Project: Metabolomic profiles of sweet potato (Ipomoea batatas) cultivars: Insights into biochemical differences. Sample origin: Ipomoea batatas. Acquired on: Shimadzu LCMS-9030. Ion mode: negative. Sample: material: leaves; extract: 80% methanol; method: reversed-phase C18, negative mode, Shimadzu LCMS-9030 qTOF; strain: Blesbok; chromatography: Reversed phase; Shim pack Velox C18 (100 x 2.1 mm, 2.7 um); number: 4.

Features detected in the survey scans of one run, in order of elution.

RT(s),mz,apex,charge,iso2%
492,422.3606,2.4e3,-,-
492,421.6139,1.5e3,-,-
492,447.5034,1.1e3,-,-
493,447.6993,1.3e3,-,-
493,447.9341,1.0e3,-,-
493,447.4814,1.6e3,-,-
493,447.5287,1.2e3,-,-
493,421.5182,1.1e3,-,-
493,279.1662,3.3e3,-,-
493,447.6081,1.3e3,-,-
493,447.7314,1.1e3,-,-
494,541.1957,1.1e3,-,-
494,422.3821,1.5e3,-,-
494,421.8097,1.2e3,-,-
494,421.4567,9.8e2,-,-
494,447.7909,9.2e2,3,-
494,447.4835,1.6e3,-,-
494,422.1348,8.5e2,-,-
494,447.5336,8.3e2,-,-
495,557.2119,2.0e3,-,-
495,421.4652,1.5e3,-,-
495,421.8968,1.3e3,-,-
495,447.8662,1.1e3,-,-
496,479.1960,1.6e3,-,-
496,421.6971,1.5e3,-,-
496,447.3510,1.2e3,-,-
496,621.2717,9.1e2,-,-
496,421.8494,1.2e3,-,-
496,448.3662,1.7e3,-,-
496,448.4072,9.4e2,-,-
496,421.3322,9.1e2,-,-
497,421.7147,1.2e3,-,-
497,561.1551,9.1e2,-,-
497,279.1634,1.8e3,-,-
497,422.3908,1.1e3,-,-
497,447.4890,9.4e2,-,-
497,421.5540,8.7e2,-,-
498,447.3608,1.2e3,-,-
498,421.4518,1.4e3,-,-
498,421.9149,1.0e3,-,-
499,423.4648,1.1e3,-,-
499,448.3642,9.2e2,-,-
499,424.3693,1.4e3,-,-
499,893.4946,1.0e3,-,-
499,423.6090,7.9e2,-,-
500,867.4788,1.4e3,-,-
500,421.6888,1.2e3,-,-
500,423.9740,8.9e2,-,-
500,871.5104,8.5e2,-,-
501,255.2332,1.9e3,-,-
501,709.4824,1.4e3,-,-
501,424.3635,1.3e3,-,-
501,577.1862,1.2e3,-,-
501,423.5717,9.5e2,-,-
501,524.1802,1.4e3,-,-
501,429.3017,1.6e3,-,-
501,525.1798,9.6e2,-,-
501,424.0769,9.1e2,2,-
501,423.4839,1.6e3,2,-
501,711.4977,1.2e3,-,-
501,870.4980,8.9e2,-,-
502,421.3575,3.3e3,-,-
502,523.1771,3.1e3,-,-
502,423.4722,1.5e3,-,-
502,423.5183,1.1e3,-,-
502,492.2435,3.0e3,1,-
502,559.2277,2.3e3,-,-
502,423.5776,1.0e3,-,-
502,255.1484,1.0e3,-,-
502,424.3798,2.4e3,-,-
502,543.2118,1.2e3,-,-
502,847.5135,9.6e2,-,-
503,424.3502,1.3e3,-,-
503,481.2105,1.5e3,-,-
503,423.4835,1.2e3,-,-
503,424.4277,8.6e2,-,-
503,423.6011,1.0e3,-,-
503,563.1705,9.4e2,-,-
503,793.5170,8.4e2,-,-
503,424.7526,9.2e2,-,-
503,424.5542,7.9e2,-,-
504,421.3667,1.9e3,-,-
504,424.7003,1.0e3,-,-
504,423.8001,9.5e2,-,-
504,359.2594,8.0e2,-,-
504,473.2683,2.1e3,-,-
504,447.3767,1.3e3,-,-
504,423.7749,1.3e3,-,-
504,423.6352,1.0e3,-,-
505,521.2297,1.3e3,-,-
505,627.2157,1.0e3,-,-
505,421.3585,2.0e3,-,-
506,423.5345,1.2e3,-,-
506,870.5121,9.3e2,-,-
506,509.2896,8.6e2,-,-
506,424.4035,7.9e2,-,-
506,424.3661,1.4e3,-,-
506,875.5290,9.9e2,-,-
507,423.3763,2.9e3,-,-
508,423.4676,1.2e3,-,-
508,854.5630,8.4e2,-,-
508,840.4948,8.0e2,-,-
508,327.2910,1.9e3,-,-
508,424.3826,8.3e2,-,-
508,788.5818,1.7e3,-,-
508,461.2682,9.1e2,-,-
508,836.5675,1.0e3,-,-
508,389.2707,8.6e2,-,-
509,777.5502,3.2e3,-,-
509,778.5466,3.2e3,1,-
509,409.3119,1.6e3,-,-
509,803.5656,1.1e3,-,-
510,651.4495,1.1e3,-,-
510,583.3171,1.2e3,-,-
510,870.5257,8.4e2,-,-
511,321.2105,1.1e3,-,-
512,341.2702,1.1e3,-,-
512,423.3616,1.1e3,-,-
513,985.6138,1.1e3,-,-
513,435.2523,1.1e3,-,-
514,424.3827,1.0e3,-,-
514,412.1930,1.8e3,-,-
515,248.9607,9.5e2,-,-
515,470.1987,1.3e3,-,-
515,423.3615,1.1e3,-,-
515,431.1956,1.7e3,-,-
515,651.4589,1.5e3,1,-
516,650.4592,2.2e3,-,-
516,433.1921,8.6e2,-,-
516,457.3330,1.5e3,-,-
516,402.1644,1.3e3,-,-
517,449.3811,1.2e3,-,-
517,130.9437,1.6e3,-,-
517,281.1876,1.4e3,-,-
518,450.3935,1.7e3,-,-
518,585.2436,1.8e3,-,-
518,653.2302,8.0e2,-,-
519,281.2490,1.0e3,-,-
520,549.1941,1.8e3,-,-
520,450.3870,1.2e3,-,-
520,518.2597,2.2e3,-,-
520,452.2767,8.9e2,-,-
520,403.2861,8.5e2,-,-
522,450.4000,1.5e3,-,-
522,507.2265,1.1e3,-,-
523,764.5282,9.4e2,-,-
523,968.3909,1.4e3,-,-
523,762.5312,8.6e2,-,-
524,766.5270,8.5e2,-,-
524,964.3950,3.0e3,-,-
524,962.3967,2.6e3,1,-
525,960.3985,1.5e3,-,-
525,966.3930,2.6e3,1,-
525,998.3730,1.3e3,-,-
527,529.4630,7.9e2,-,-
527,395.2263,9.6e2,-,-
527,515.3541,1.5e3,1,-
529,480.3106,1.2e3,-,-
531,411.2915,1.6e3,-,-
532,537.3867,8.6e2,-,-
533,449.3963,2.2e3,-,-
533,811.5155,1.2e3,-,-
534,341.3068,8.1e2,-,-
534,549.1917,8.2e2,-,-
534,144.9231,1.2e3,-,-
535,812.5196,7.9e2,-,-
535,822.5474,2.1e3,-,-
535,815.5005,1.2e3,-,-
535,265.1482,7.9e2,-,-
538,673.2657,1.0e3,-,-
542,515.2789,2.2e3,1,-
542,531.2431,1.5e3,-,-
542,709.3368,1.1e3,-,-
542,467.2934,9.2e2,-,-
542,433.3240,1.6e3,-,-
544,713.5140,1.4e3,-,-
545,476.2867,1.9e3,-,-
546,736.4938,1.6e3,-,-
547,536.3890,1.9e3,-,-
547,461.3278,1.2e3,-,-
547,737.4979,8.9e2,-,-
549,842.6381,1.2e3,-,-
550,517.2942,9.9e2,-,-
551,388.2945,2.1e3,1,-
552,525.3578,9.4e2,-,-
552,708.4707,1.3e3,-,-
553,458.3361,1.7e3,-,-
555,765.5184,9.4e2,-,-
556,707.4674,2.5e3,-,-
556,537.3879,1.1e3,-,-
557,437.3069,8.4e2,-,-
559,609.3941,2.4e3,-,-
559,611.3931,1.2e3,-,-
560,610.3978,1.1e3,-,-
560,620.4266,3.0e3,-,-
561,621.4289,8.1e2,-,-
561,389.2973,9.3e2,-,-
564,915.6044,8.4e2,-,-
566,961.6129,3.0e3,-,-
567,962.6164,1.8e3,-,-
